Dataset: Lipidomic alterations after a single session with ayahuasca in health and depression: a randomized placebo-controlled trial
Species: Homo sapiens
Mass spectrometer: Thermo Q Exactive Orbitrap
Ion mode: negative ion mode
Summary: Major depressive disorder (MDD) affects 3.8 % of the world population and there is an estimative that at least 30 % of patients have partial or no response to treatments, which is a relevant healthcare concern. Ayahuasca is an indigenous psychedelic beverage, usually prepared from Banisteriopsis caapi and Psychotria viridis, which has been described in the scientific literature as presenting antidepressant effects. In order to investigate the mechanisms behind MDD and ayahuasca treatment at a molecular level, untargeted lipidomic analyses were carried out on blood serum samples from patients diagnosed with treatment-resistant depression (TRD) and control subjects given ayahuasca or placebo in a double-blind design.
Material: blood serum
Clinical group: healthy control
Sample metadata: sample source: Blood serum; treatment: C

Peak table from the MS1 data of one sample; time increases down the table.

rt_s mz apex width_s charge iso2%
609 380.0327 4.4e5 36 - -
609 804.2624 3.8e5 29 - -
609 621.5824 3.0e5 19 - -
609 828.2820 2.6e5 14 - -
609 217.1081 2.4e5 24 - -
609 622.5852 2.1e5 9 - -
609 391.3157 1.8e5 6 - -
609 363.2028 1.6e5 5 - -
609 343.1763 2.3e5 18 - -
609 357.1919 2.0e5 21 - -
609 433.2081 1.9e5 9 - -
609 227.1290 1.8e5 12 - -
610 228.0452 2.9e5 19 - -
610 126.9050 2.0e5 13 - -
610 289.1295 2.0e5 8 - -
610 454.2923 1.8e5 5 - -
610 717.3380 1.4e5 5 - -
611 141.0122 2.8e5 20 - -
611 298.2469 1.7e5 8 - -
612 257.1032 1.6e5 8 - -
613 665.6097 2.5e5 4 - -
613 922.5789 2.3e5 21 - -
613 521.2785 2.2e5 14 - -
613 361.1869 1.8e5 8 - -
614 431.0300 2.6e5 27 - -
614 465.3354 2.3e5 6 - -
614 271.2279 1.7e5 8 - -
614 213.0256 4.2e5 80 - -
614 217.0132 3.9e5 9 - -
614 319.0339 3.0e5 25 - -
614 418.9678 1.9e5 7 - -
614 213.0155 1.8e5 6 - -
615 389.0766 3.9e5 28 - -
615 141.0225 3.5e5 19 - -
615 359.1713 2.5e5 29 - -
615 375.2028 2.3e5 9 - -
615 373.0107 2.1e5 5 - -
615 512.8550 1.9e5 4 - -
615 484.2657 1.6e5 6 - -
616 449.0980 2.6e5 20 - -
616 217.1081 2.5e5 9 - -
616 465.4308 2.0e5 37 - -
616 341.1966 1.9e5 9 - -
616 156.0049 1.5e5 8 - -
616 711.3424 2.8e5 15 - -
616 430.8356 2.3e5 9 - -
616 378.9849 1.8e5 6 - -
616 229.1079 1.5e5 6 - -
617 355.0105 4.7e5 35 - -
617 141.0222 4.1e5 20 - -
617 403.1974 2.3e5 9 - -
617 538.3918 2.1e5 6 - -
617 345.2284 1.8e5 21 - -
617 280.9735 1.5e5 6 - -
618 377.0038 2.4e5 28 - -
618 269.0131 2.2e5 8 - -
618 363.0426 1.9e5 9 - -
618 465.5756 1.8e5 8 - -
618 209.9689 1.7e5 11 - -
618 366.2702 1.5e5 9 - -
619 314.9804 3.5e5 21 - -
619 766.3421 2.1e5 15 - -
619 468.8360 2.1e5 4 - -
619 156.0013 4.2e5 11 - -
619 334.9382 2.7e5 5 - -
619 338.9135 2.6e5 16 - -
619 287.0446 2.3e5 101 - -
619 215.0101 1.8e5 6 - -
620 141.0111 3.8e5 24 - -
620 330.9471 2.6e5 11 - -
620 234.9758 2.2e5 11 - -
621 217.0132 4.6e5 14 - -
621 431.2286 2.4e5 16 - -
621 203.0297 2.4e5 31 - -
621 227.1654 2.4e5 11 - -
621 332.8838 2.3e5 6 - -
621 490.8193 2.2e5 6 - -
621 276.9314 2.1e5 8 - -
622 357.1915 2.5e5 6 - -
622 173.0455 2.2e5 6 - -
622 259.1187 2.1e5 36 - -
622 331.1764 2.4e5 12 - -
622 202.9970 2.4e5 23 - -
622 402.9973 2.3e5 4 - -
622 389.2902 2.2e5 22 - -
622 457.9988 2.2e5 14 - -
622 165.0408 2.0e5 4 - -
623 557.3012 3.0e5 3 - -
623 465.3354 2.9e5 6 - -
623 268.9015 2.9e5 31 - -
623 327.1806 2.7e5 36 - -
623 157.0505 2.6e5 23 - -
623 364.8891 2.3e5 26 - -
623 674.9244 2.1e5 6 - -
623 537.0158 1.8e5 6 - -
624 315.1451 3.0e5 27 - -
624 350.9480 2.8e5 7 - -
624 556.8570 2.4e5 13 - -
624 469.3114 2.3e5 8 - -
624 168.0197 2.2e5 9 - -
624 259.1552 1.9e5 21 - -
624 336.9518 4.0e5 44 - -
624 202.0296 3.7e5 5 - -
624 203.9907 3.3e5 17 - -
624 437.0254 3.2e5 7 - -
624 820.3145 3.0e5 7 - -
624 592.9208 2.8e5 24 - -
624 825.3076 2.3e5 7 - -
625 494.8992 4.5e5 42 - -
625 141.0110 4.2e5 9 - -
625 300.0808 3.8e5 12 - -
625 387.2026 2.5e5 46 - -
625 435.8610 2.5e5 12 - -
625 285.2071 2.4e5 6 - -
626 759.5654 4.9e5 23 - -
626 314.9157 4.0e5 40 - -
626 688.3108 4.0e5 42 - -
626 472.9169 3.8e5 43 - -
626 396.8765 3.2e5 23 - -
626 925.6291 3.0e5 13 - -
626 885.6770 2.7e5 3 - -
626 254.9066 2.6e5 7 - -
626 801.3009 2.3e5 12 - -
626 744.2960 4.1e5 16 - -
626 235.9536 3.1e5 76 - -
626 490.2508 2.7e5 13 - -
626 116.9285 2.7e5 17 - -
626 602.3106 2.3e5 8 - -
626 156.9984 2.2e5 6 - -
627 828.2820 4.2e5 11 1 -
627 510.9183 4.0e5 38 - -
627 767.2861 3.8e5 14 - -
627 547.2611 3.8e5 22 - -
627 478.9857 2.9e5 11 - -
627 200.9451 2.7e5 27 - -
627 548.3140 2.0e5 6 - -
628 396.9827 4.5e5 43 - -
628 621.2076 4.0e5 32 - -
628 695.6309 3.9e5 5 - -
628 464.0157 3.4e5 21 - -
628 312.8991 3.2e5 40 - -
628 393.2677 2.8e5 26 - -
628 216.9888 2.6e5 4 - -
628 332.8839 2.6e5 18 - -
628 217.0879 2.5e5 61 - -
628 330.9471 2.5e5 6 - -
628 550.8399 4.0e5 42 - -
628 328.9590 4.0e5 36 - -
628 376.8910 3.8e5 18 - -
628 185.1183 3.7e5 38 - -
628 471.2814 3.6e5 24 - -
628 557.3012 3.5e5 6 - -
628 209.0043 3.5e5 44 - -
628 416.9758 3.5e5 9 - -
628 316.9244 3.0e5 29 - -
628 644.3576 2.7e5 7 - -
628 140.9722 2.6e5 20 - -
629 375.8944 3.6e5 40 - -
629 545.2827 3.5e5 10 - -
629 544.2309 3.0e5 15 - -
630 819.3128 4.8e5 17 - -
630 734.5678 3.0e5 4 - -
630 257.1396 2.8e5 11 - -
630 224.0233 2.8e5 33 - -
630 375.2025 2.6e5 9 - -
630 512.8380 2.3e5 6 - -
631 294.8884 4.3e5 24 - -
631 676.2926 4.1e5 48 - -
631 365.0318 3.5e5 33 - -
631 572.8234 2.8e5 19 - -
631 512.8556 2.7e5 11 - -
631 141.0615 2.6e5 50 - -
631 389.1818 2.6e5 11 - -
631 585.2766 2.3e5 4 - -
631 331.1763 2.2e5 8 - -
631 315.9274 4.8e5 42 - -
631 275.0262 3.4e5 37 - -
631 671.2950 2.8e5 11 - -
631 124.8492 2.1e5 12 - -
632 663.6294 4.6e5 13 - -
632 526.3314 4.6e5 25 - -
632 711.3429 4.5e5 18 - -
632 255.9489 4.2e5 33 - -
632 430.8354 4.0e5 5 - -
632 926.6324 3.2e5 13 - -
632 518.2999 3.2e5 4 - -
632 269.0130 2.9e5 4 - -
632 314.8733 2.8e5 24 - -
632 437.2763 2.8e5 37 - -
632 437.0256 2.5e5 9 - -
632 257.1031 2.4e5 8 - -
632 465.3518 2.3e5 7 - -
632 440.9498 2.3e5 6 - -
632 124.8473 2.3e5 15 - -
632 537.6773 2.2e5 6 - -
633 412.9504 5.0e5 33 - -
633 661.5259 4.7e5 33 - -
633 413.2209 3.0e5 10 - -
633 465.5742 2.5e5 8 - -
634 621.4737 4.4e5 8 - -
634 196.9943 4.0e5 45 - -
634 556.8569 3.7e5 27 - -
634 594.8590 3.7e5 10 - -
634 689.3094 3.6e5 18 - -
634 496.8902 3.6e5 27 - -
634 597.2175 3.0e5 24 - -
634 183.0330 2.9e5 31 - -
634 100.9337 2.7e5 6 - -
634 256.9459 4.7e5 33 - -
634 354.9255 2.4e5 11 - -
634 418.9548 2.4e5 6 - -
635 459.3274 4.4e5 54 - -
635 328.8846 3.0e5 23 - -
635 469.3115 2.8e5 13 - -
636 445.2576 4.3e5 30 - -
636 428.9153 4.1e5 42 - -
636 373.0105 3.4e5 11 - -
636 334.9929 3.4e5 39 - -
636 690.5604 3.3e5 13 - -
636 675.3474 2.9e5 6 - -
636 157.0868 2.5e5 5 - -
636 241.1446 2.4e5 6 - -
637 141.0110 5.0e5 8 - -
637 572.8765 3.9e5 38 - -
637 297.0081 3.9e5 72 - -
637 285.0262 3.4e5 53 - -
637 707.6563 2.8e5 8 - -
637 360.0169 2.6e5 4 - -
637 209.9342 2.4e5 11 - -
638 408.8699 4.4e5 33 - -
638 418.9675 3.9e5 34 - -
638 639.2646 3.4e5 30 - -
638 377.9673 2.6e5 8 - -
638 140.9721 2.2e5 6 - -
638 290.8835 4.1e5 31 - -
638 630.3421 3.9e5 32 - -
638 302.9990 3.8e5 91 - -
638 727.2828 3.3e5 16 - -
638 416.9417 3.0e5 25 - -
638 268.9017 2.3e5 9 - -
638 257.1032 2.1e5 4 - -
639 334.9385 4.0e5 23 - -
639 769.3668 3.9e5 20 - -
639 174.9924 2.9e5 13 - -
639 495.3379 2.7e5 6 - -
639 371.1710 2.5e5 9 - -
640 703.6606 4.3e5 15 - -
640 291.0077 3.9e5 45 - -
640 156.9441 3.8e5 34 - -
640 318.0366 3.8e5 57 - -
640 500.9166 2.9e5 8 - -
640 217.0137 4.6e5 4 - -
640 375.2936 3.9e5 31 - -
640 713.3017 3.8e5 13 - -
640 491.2457 3.5e5 34 - -
640 466.4710 3.2e5 9 - -
640 442.9798 3.2e5 41 - -
640 950.6093 2.6e5 18 - -
640 243.1600 2.3e5 8 - -
640 569.3542 2.2e5 3 - -
641 750.3038 4.5e5 23 - -
641 549.5254 4.2e5 37 - -
642 711.3039 4.6e5 23 - -
642 350.8502 3.8e5 42 - -
642 235.9537 3.5e5 12 - -
642 403.1970 3.4e5 12 - -
642 440.9496 3.0e5 26 - -
642 323.2205 2.7e5 9 - -
642 343.1762 2.7e5 4 - -
642 228.2049 2.5e5 7 - -
643 762.5083 4.3e5 6 - -
643 801.3018 3.7e5 16 - -
643 807.3340 2.3e5 6 - -
643 705.6759 5.0e5 11 - -
643 353.9293 3.7e5 15 - -
643 447.3332 2.8e5 14 - -
643 299.1865 2.5e5 4 - -
644 478.9852 2.2e5 9 - -
645 598.9380 2.7e5 11 - -
645 204.0000 2.2e5 6 - -
646 567.3780 4.6e5 18 - -
646 749.7023 3.4e5 8 - -
646 543.3203 3.2e5 3 - -
646 372.8863 3.1e5 45 - -
646 338.9137 2.4e5 10 - -
646 677.5355 4.5e5 5 - -
646 176.9810 4.1e5 45 - -
646 651.2465 3.5e5 24 - -
646 202.9969 3.4e5 4 - -
646 301.0107 3.1e5 55 - -
646 473.2770 3.1e5 5 - -
646 301.1296 3.0e5 11 - -
646 314.9804 2.8e5 4 - -
647 275.1502 3.8e5 16 - -
647 216.0043 3.0e5 31 - -
647 183.0330 2.8e5 8 - -
647 483.0013 2.7e5 11 - -
648 187.0976 3.9e5 10 - -
648 438.9670 3.2e5 13 - -
648 198.9756 3.0e5 13 - -
648 276.9588 3.0e5 9 - -
648 209.9690 2.7e5 27 - -
648 347.1712 2.6e5 6 - -
648 429.2495 2.4e5 11 - -
648 285.1345 2.0e5 6 - -
648 216.9176 2.6e5 48 - -
649 345.2282 3.4e5 13 - -
649 437.0259 2.7e5 6 - -
649 159.9755 1.9e5 12 - -
650 492.9623 4.8e5 17 - -
650 284.0303 3.6e5 57 - -
650 563.2766 2.7e5 12 - -
650 195.9331 2.5e5 6 - -
650 328.8848 2.3e5 10 - -
650 423.2608 2.3e5 10 - -
650 141.0224 4.8e5 10 - -
650 820.5978 2.1e5 6 - -
651 216.9944 4.9e5 123 - -
651 317.0186 2.7e5 13 - -
651 234.9756 2.2e5 4 - -
652 300.0810 3.4e5 18 - -
652 803.7495 3.2e5 9 - -
652 456.9348 3.0e5 9 - -
653 653.5363 4.6e5 6 - -
653 141.0112 4.6e5 35 - -
653 457.9992 3.4e5 39 - -
653 647.6350 3.1e5 10 - -
653 521.2793 3.0e5 5 - -
653 203.9908 2.5e5 5 - -
653 791.7143 2.4e5 6 - -
653 745.7080 4.5e5 9 - -
653 549.3648 3.9e5 18 - -
653 605.4629 3.9e5 11 - -
653 621.0013 3.6e5 53 - -
653 561.3267 2.8e5 6 - -
653 305.1607 2.7e5 19 - -
653 487.2904 2.5e5 7 - -
653 345.1920 2.1e5 6 - -
654 496.8904 2.9e5 5 - -
654 396.8760 2.9e5 4 - -
654 309.2050 2.7e5 9 - -
654 194.9887 2.4e5 5 - -
654 478.9858 2.3e5 5 - -
655 747.7233 4.4e5 11 - -
655 494.5024 3.5e5 10 - -
655 287.1139 2.7e5 10 - -
655 314.9156 2.0e5 6 - -
655 529.4630 4.1e5 4 - -
655 465.3420 3.1e5 10 - -
655 791.7500 3.1e5 9 - -
655 461.2400 2.9e5 6 - -
655 429.2130 2.9e5 8 - -
655 255.1238 2.7e5 7 - -
655 375.1660 2.3e5 9 - -
656 248.0800 3.3e5 13 - -
656 323.2206 2.7e5 11 - -
657 301.1293 2.7e5 5 - -
658 217.0136 4.7e5 4 - -
658 158.1267 3.3e5 19 - -
658 338.2396 2.9e5 7 - -
658 415.1976 2.6e5 7 - -
658 173.0042 2.5e5 12 - -
658 125.0431 2.4e5 6 - -
658 140.9722 2.2e5 6 - -
658 276.9587 3.4e5 54 - -
658 473.2810 3.3e5 16 - -
658 257.0520 2.8e5 26 - -
658 228.0454 2.7e5 7 - -
658 611.3858 2.7e5 13 - -
658 301.0778 2.7e5 7 - -
658 377.9668 2.1e5 8 - -
658 389.0769 2.0e5 6 - -
659 457.2449 2.5e5 8 - -
659 422.3024 2.1e5 4 - -
660 759.4039 5.0e5 14 - -
660 380.0327 3.9e5 18 - -
660 303.1816 2.6e5 6 - -
660 405.2130 2.2e5 4 - -
660 952.8283 4.2e5 7 1 -
660 879.5301 4.0e5 13 - -
660 507.4782 3.9e5 40 - -
660 213.0156 2.6e5 11 - -
660 215.1290 2.3e5 6 - -
661 217.0138 4.9e5 11 - -
661 706.6356 4.9e5 5 - -
661 682.5914 4.4e5 3 - -
661 689.6816 3.5e5 10 - -
661 931.5138 3.4e5 11 - -
661 833.7966 3.1e5 6 - -
661 211.1340 2.8e5 25 - -
661 719.7241 2.8e5 8 - -
661 358.9619 2.7e5 17 - -
661 475.2555 2.5e5 3 - -
662 317.1968 4.0e5 6 - -
662 350.9477 3.3e5 110 - -
662 746.5135 3.3e5 4 - -
662 509.3578 3.0e5 10 - -
662 787.7554 2.9e5 6 - -
662 226.1450 2.4e5 10 - -
662 289.1295 2.4e5 6 - -
